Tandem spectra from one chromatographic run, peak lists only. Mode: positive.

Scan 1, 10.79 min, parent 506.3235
DOMINANT (over 30%): 506.321,504.511,228.025,256.258,169.087,469.371,490.391,440.368,441.317,467.342,191.085,229.050,284.298,459.374,321.863,180.069,498.578,245.098,361.164,263.202,363.266,504.438,202.015,284.334,325.166,442.301,504.360,362.349,413.208,491.551,503.348,226.950,439.141,142.938,184.890,503.436

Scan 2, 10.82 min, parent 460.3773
DOMINANT (over 30%): 460.377
INTERMEDIATE (10 to 30%): 458.346,457.329,226.954,424.777,101.065,349.282,419.345,384.185
MINOR (up to 10%): 393.208,458.299,95.050,281.241,412.355,326.873,422.307,443.258,146.984,179.060,325.005,377.312,423.334,233.122,271.705,393.300,158.962,458.472,216.126,417.313

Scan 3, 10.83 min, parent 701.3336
DOMINANT (over 30%): 701.332
INTERMEDIATE (10 to 30%): 430.915,226.953,498.905,362.927
MINOR (up to 10%): 656.293,566.896,655.287,657.301,541.218,556.243,509.197,681.535,542.222,158.963,262.255,90.981,658.312,680.541,698.603,294.933,699.483,559.259,508.180,634.893,698.484,570.448,585.297,583.272,558.250,698.985,510.184,557.253,599.263,636.429,441.245

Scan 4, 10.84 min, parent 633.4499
DOMINANT (over 30%): 633.446,430.916,226.951,211.094
INTERMEDIATE (10 to 30%): 445.353,362.926,158.963,431.918,630.448,335.178,631.446,500.396
MINOR (up to 10%): 563.252,289.135,455.254,363.858,125.004,570.466,164.928,233.128,329.129,621.265,115.106,268.221,339.198,501.355,607.293,202.898,215.122,294.943,313.040,334.054,363.930,498.899,630.313,119.097

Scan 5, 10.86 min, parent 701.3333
DOMINANT (over 30%): 701.331,226.956,430.915
INTERMEDIATE (10 to 30%): 657.302,542.234,656.296,362.927,566.885,556.246,509.191,559.282
MINOR (up to 10%): 541.217,681.555,538.229,519.495,158.965,555.238,249.157,634.891,263.251,698.484,538.420,655.293,498.913,511.223,524.255,656.233,228.951,165.133,469.211,699.034,698.279,463.319,558.250,684.400,477.246

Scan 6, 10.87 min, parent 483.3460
DOMINANT (over 30%): 483.345
INTERMEDIATE (10 to 30%): 441.306,481.334,480.553,481.265,443.318
MINOR (up to 10%): 481.553,481.501,367.989,206.044,465.382,390.409,474.385,116.076,185.135,198.117,324.381,255.287,465.464,228.238,251.934,301.142,265.953,404.945,226.953,233.192,258.275,279.971,305.144,319.144,415.323,424.400,442.308,480.446,250.260,329.104

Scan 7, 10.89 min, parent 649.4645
DOMINANT (over 30%): 581.472,582.474
INTERMEDIATE (10 to 30%): 603.459
MINOR (up to 10%): 583.483,647.435,568.436,158.961,604.450,565.379,581.329,571.195,602.514,551.360,580.291,90.973,191.024,226.945,480.166,498.896,454.328,277.154,434.328,306.929,458.316,592.440,385.172,581.394,647.490,493.258,605.455,645.408,281.902,485.247,612.397,646.226,395.200

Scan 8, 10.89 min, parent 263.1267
DOMINANT (over 30%): 263.125,261.133
MINOR (up to 10%): 102.118,80.989,261.013,252.869,223.110,219.850,229.840,242.868

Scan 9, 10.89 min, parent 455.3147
DOMINANT (over 30%): 455.316
INTERMEDIATE (10 to 30%): 413.261,453.524,452.519,452.360,453.332,64.060
MINOR (up to 10%): 385.187,245.188,417.348,98.098,453.226,438.940,320.873,413.345,181.044,217.102,383.299,157.100,175.017,251.236,252.882,425.884,437.218,349.266,414.272,215.124,348.790,415.244,415.318,300.055,415.273

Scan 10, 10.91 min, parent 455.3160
DOMINANT (over 30%): 455.314,452.520,453.522
INTERMEDIATE (10 to 30%): 413.267,414.264
MINOR (up to 10%): 252.868,386.179,175.018,453.303,415.316,226.257,377.357,452.031,320.869,355.296,409.227,230.930,317.924,144.089,318.940,409.396,453.219,349.284,329.185,123.117,272.906,150.936,176.021,217.058,378.305,417.320,452.810,301.331,385.319,452.352,315.163

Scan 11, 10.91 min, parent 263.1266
DOMINANT (over 30%): 261.130,263.124
MINOR (up to 10%): 261.175,130.141,215.028,261.067,243.051,239.847,175.069

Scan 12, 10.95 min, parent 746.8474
DOMINANT (over 30%): 746.840,744.733,709.376
INTERMEDIATE (10 to 30%): 711.362,744.830,200.950,345.191,583.892,177.028,575.497,586.578,710.393,336.945,427.355,541.818,226.954,675.488,698.237,243.937,467.151,741.189,142.938,460.452,467.319,494.563
MINOR (up to 10%): 215.107,689.509,301.155,445.304,150.108,151.068,557.376,743.622,158.964,213.132,428.310

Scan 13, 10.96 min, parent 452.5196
DOMINANT (over 30%): 452.519
INTERMEDIATE (10 to 30%): 449.330
MINOR (up to 10%): 442.345,230.247,414.310,226.956,408.243,281.061,332.705,413.259,261.023,337.251,242.280,376.361,450.345,228.271,398.228,414.268,450.239

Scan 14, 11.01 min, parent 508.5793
DOMINANT (over 30%): 508.572
INTERMEDIATE (10 to 30%): 256.263
MINOR (up to 10%): 442.304,245.107,371.154,505.344,465.523,306.895,413.284,285.334,439.146,506.383,282.330,441.140,114.088,284.294,437.364,441.173,466.360,469.366,304.299,456.341,158.112,268.301,463.250,466.317,506.561,326.347,449.400,221.156,239.876,429.308,438.248,465.299

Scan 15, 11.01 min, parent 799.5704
DOMINANT (over 30%): 799.569
INTERMEDIATE (10 to 30%): 226.953,430.919
MINOR (up to 10%): 797.540,425.219,498.902,242.925,258.956,361.194,545.294,158.961,687.448,723.628,76.941,271.167,305.185,309.273,405.252,223.099,388.107,529.443,184.072,610.473,736.608,265.972,328.194,634.905,649.398,544.360,594.801,601.401,667.161,689.542,357.143,524.596,524.827

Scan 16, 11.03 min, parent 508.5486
DOMINANT (over 30%): 256.264,284.295,257.269,265.790,406.166,375.701,199.168,257.300,323.886,312.322,505.340,488.501,256.302
INTERMEDIATE (10 to 30%): 371.173,341.312,347.135,468.986,505.528,453.786,494.107,505.819,261.258,323.202,328.270,469.325,471.797,505.306,441.316,467.377,204.133,245.176,492.401

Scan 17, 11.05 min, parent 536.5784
DOMINANT (over 30%): 536.576
INTERMEDIATE (10 to 30%): 534.380,284.294,142.941,533.374
MINOR (up to 10%): 158.964,441.295,469.358,533.438,492.334,256.121,533.748,496.292,147.120,517.447,347.254,163.083,408.785,133.090,226.957,336.930,504.250,534.258,273.832,282.316,285.293,504.313,339.378,230.925,231.167,521.475,533.832,298.131,445.404,470.328,503.468

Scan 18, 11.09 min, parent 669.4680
DOMINANT (over 30%): 669.464,226.950
INTERMEDIATE (10 to 30%): 667.428,430.911,362.929,667.485,666.441,667.580,666.554,666.695,601.425,493.330,667.468,169.105,543.419,667.703,227.956,361.236,559.396
MINOR (up to 10%): 164.923,194.043,259.021,145.135,378.210,498.955,560.261,572.443,196.127,294.924,312.305,413.217,476.333,494.569,665.904,130.883,159.040

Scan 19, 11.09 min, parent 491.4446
DOMINANT (over 30%): 491.446,489.301,489.332
INTERMEDIATE (10 to 30%): 270.315,489.425,242.282,488.426,414.265,239.242,358.220,85.974,277.951,488.834,164.923,216.065,451.348,215.137,211.064,489.362,233.129,489.805,226.947,446.370,288.936,465.825,474.680,255.046,268.318,339.334,413.263,191.104,233.761,387.287,402.366,391.310,450.347

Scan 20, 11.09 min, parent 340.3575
DOMINANT (over 30%): 340.359
MINOR (up to 10%): 324.152,256.264,338.342,337.106,338.122,299.163

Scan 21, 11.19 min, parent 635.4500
DOMINANT (over 30%): 635.451
INTERMEDIATE (10 to 30%): 226.953,569.451,430.910,362.930,158.963,633.462,633.412
MINOR (up to 10%): 482.529,632.446,124.040,400.221,566.909,599.622,496.105,536.570,632.513,615.510,509.301,364.929,498.909,593.207,362.269,111.044,215.099,283.278,298.320,614.498,383.211,475.239,179.074,263.072,292.237,235.169,346.261,469.914

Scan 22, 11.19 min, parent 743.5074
DOMINANT (over 30%): 743.504,657.470
INTERMEDIATE (10 to 30%): 741.516,739.569,741.468,658.463,740.511,371.122,740.986
MINOR (up to 10%): 166.925,436.114,252.876,147.117,179.066,522.607,741.395,170.973,563.328,627.466,301.184,378.899,475.252,679.432,375.135,379.934,678.447,500.334,568.878,118.122,237.107,463.238,659.423,493.272,510.409,550.317,352.903

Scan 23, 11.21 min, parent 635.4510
DOMINANT (over 30%): 635.448
INTERMEDIATE (10 to 30%): 430.912,362.926,226.952,158.967,569.449,633.420
MINOR (up to 10%): 617.448,570.453,633.461,511.303,632.531,509.306,211.093,353.228,337.217,394.199,483.530,219.213,235.150,339.249,540.476,497.271,500.280,498.905,439.249,631.310,183.193,301.218,363.243,256.149,341.260,503.253,529.425,536.577,537.302

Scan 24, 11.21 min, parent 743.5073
DOMINANT (over 30%): 743.509
INTERMEDIATE (10 to 30%): 657.474,235.136,658.480,741.522,215.093,300.903,495.582,490.355,251.997,200.961,602.534,537.482,561.572,158.967,262.256,362.921,397.268
MINOR (up to 10%): 213.121,420.395,194.078,468.947,317.205,472.959,541.295,129.985,320.867,401.934,643.888,215.122,268.223,531.341,551.385,696.983,72.018,125.938

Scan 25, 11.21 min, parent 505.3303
DOMINANT (over 30%): 256.266,503.290,505.335,263.065,284.296,488.330,320.857,317.095,441.328,406.371,388.851,503.445,112.031
INTERMEDIATE (10 to 30%): 159.127,176.143,185.888,435.385,107.082,267.177,405.341,503.408,184.887,264.125,433.371,502.481,503.359,257.265,291.149,362.924,122.093,164.109,503.222,273.163,349.211,463.350,486.923

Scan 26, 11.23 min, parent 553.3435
DOMINANT (over 30%): 497.279,551.370,498.281
INTERMEDIATE (10 to 30%): 550.629,553.338,441.217
MINOR (up to 10%): 508.535,499.288,254.287,551.462,551.634,385.153,142.938,287.149,299.356,550.467,523.954,374.264,347.251,509.537,283.311,522.407,489.558,550.547,325.935,453.265,466.194,317.291,393.276,494.383,551.831,453.536,456.325,501.298,515.317,535.455

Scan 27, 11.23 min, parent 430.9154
DOMINANT (over 30%): 226.952
INTERMEDIATE (10 to 30%): 429.371,149.033,158.962,141.171,362.927,227.952,149.101,387.927
MINOR (up to 10%): 153.049,320.853,348.992,428.218,428.744,233.229,428.266,429.323,90.975,429.224,428.320,218.104,369.253

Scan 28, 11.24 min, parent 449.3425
DOMINANT (over 30%): 449.345,188.984,197.098,368.817,173.067,447.347,187.079
INTERMEDIATE (10 to 30%): 128.062,289.149,66.972,183.081,207.124,235.117,111.121,211.113,220.234,226.953,393.209,419.262,227.105,368.279,219.204,365.051,383.137,158.962,171.080,243.938,253.128,446.789,142.082,195.081,225.095,242.290,447.284,129.066,109.102

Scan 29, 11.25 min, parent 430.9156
DOMINANT (over 30%): 226.952
INTERMEDIATE (10 to 30%): 429.175,158.964,428.309,227.953
MINOR (up to 10%): 149.023,429.362,138.102,161.134,429.315,362.068,228.963,266.228,278.209,261.177,143.924,294.939,387.315,319.140,292.965,321.030,191.107,411.357,413.372,163.139,369.188,362.923

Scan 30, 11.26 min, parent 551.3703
DOMINANT (over 30%): 551.368,549.408
INTERMEDIATE (10 to 30%): 497.279,497.324,549.361,498.280,508.539,548.412,549.557,548.859,303.238,309.284,199.092,518.365
MINOR (up to 10%): 226.989,277.187,520.597,221.123,262.037,363.182,143.936,253.262,435.349,277.134,291.183,482.528,499.283,520.320,180.985,297.194,351.252,430.909,481.414,548.323

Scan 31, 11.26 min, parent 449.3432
DOMINANT (over 30%): 449.340,447.261,254.121,447.394,161.061,261.020,446.377,431.323,126.134,234.138,324.258,405.305,221.100,447.439,231.112,447.358,158.974,187.078,226.952,211.107,238.083,289.267,158.070,387.343,147.047,407.282,243.940,291.186,447.098,172.818,186.064,208.087,216.918,209.154,320.866,446.279

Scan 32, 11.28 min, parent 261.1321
DOMINANT (over 30%): 261.130
MINOR (up to 10%): 178.987,159.007,259.112,174.118,230.114,259.020,134.164,183.988,190.975,259.158,259.088

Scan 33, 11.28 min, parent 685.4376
DOMINANT (over 30%): 685.433
INTERMEDIATE (10 to 30%): 683.431,682.481,605.420,243.946,305.199,372.176,467.371,592.823,620.902,229.080,274.049,681.467,668.077,348.308,520.161,368.267,648.126,549.461,618.515
MINOR (up to 10%): 173.090,360.181,441.219,682.646,390.117,616.472,226.959,320.870,585.457,142.940,147.119,240.243,296.134,483.232,606.418,666.370

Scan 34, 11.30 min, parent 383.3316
DOMINANT (over 30%): 383.330
INTERMEDIATE (10 to 30%): 135.994,109.069,157.103,185.127
MINOR (up to 10%): 231.112,207.208,325.163,381.231,217.156,225.782,158.962,273.236,273.266,343.143,97.063,245.189,380.326,147.117,340.351,342.218

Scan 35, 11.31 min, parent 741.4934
DOMINANT (over 30%): 741.490,655.455,226.954
INTERMEDIATE (10 to 30%): 672.392,656.458,739.508,677.437,738.509,300.898,737.518,739.468,379.942,232.901,105.072,713.531,127.934,340.248,430.328,430.920,724.438,252.058,329.187,304.189,657.448,235.172,569.410,670.473,708.326,739.615,409.185,637.432,664.447,696.317,305.179,397.332,542.353

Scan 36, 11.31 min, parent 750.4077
DOMINANT (over 30%): 709.379,711.384,710.387,746.842
INTERMEDIATE (10 to 30%): 747.853,712.384
MINOR (up to 10%): 746.726,748.848,748.569,746.543,264.857,546.890,713.392,535.359,227.959,369.242,498.205,214.079,694.351,262.105,707.355,357.163,514.753,664.750,746.596,509.600,728.489,738.335,747.387,164.921,447.433,311.213,611.370,211.113,309.176,427.242

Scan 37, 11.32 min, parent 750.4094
DOMINANT (over 30%): 709.383,710.385,711.383
INTERMEDIATE (10 to 30%): 746.845,712.383,747.847
MINOR (up to 10%): 748.863,746.535,748.509,362.929,707.354,226.949,747.471,693.347,263.131,494.572,695.399,746.752,518.361,517.348,748.643,748.564,578.416,216.924,502.241,531.195,644.445,747.553,331.281,498.214,645.412,310.855,510.351,264.262,443.049,544.473

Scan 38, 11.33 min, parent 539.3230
DOMINANT (over 30%): 536.578,537.579,539.326
INTERMEDIATE (10 to 30%): 142.938,399.178,493.555,537.430,284.296,135.048,518.285,537.313,202.862
MINOR (up to 10%): 453.796,470.334,254.284,497.317,216.134,348.253,469.335,217.121,231.212,241.118,325.816,330.742,409.177,535.465,109.067,254.230,302.169,479.492,282.318,303.218,520.580,537.217,353.244,411.285

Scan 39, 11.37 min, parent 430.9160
DOMINANT (over 30%): 429.374,226.952
INTERMEDIATE (10 to 30%): 165.093,158.964,153.052
MINOR (up to 10%): 163.111,429.277,191.114,177.093,303.233,429.321,252.875,428.232,131.085,233.158,275.206,149.095,362.928,172.097,175.112,173.137,219.140,428.737,207.145,369.245,108.088,124.160,178.097,263.144,291.231,429.197,90.983,135.118,139.142,166.095,226.992

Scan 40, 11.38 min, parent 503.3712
DOMINANT (over 30%): 503.372,225.074
INTERMEDIATE (10 to 30%): 501.334,235.137
MINOR (up to 10%): 324.258,500.352,501.373,171.114,501.525,184.893,95.089,333.276,233.132,377.305,263.121,325.256,402.422,151.147,226.951,144.934,175.131,228.966,464.391,489.409,296.944,437.236,203.097,203.191,227.076,129.986,468.078,498.725,164.137,226.077,459.191,501.484

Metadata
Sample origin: Cyanobacteria
MS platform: maXis
Preparation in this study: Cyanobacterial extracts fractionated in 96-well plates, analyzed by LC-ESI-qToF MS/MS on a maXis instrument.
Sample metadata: method: LC-ESI-qToF MS/MS, maXis
Project: Cyanobacteria
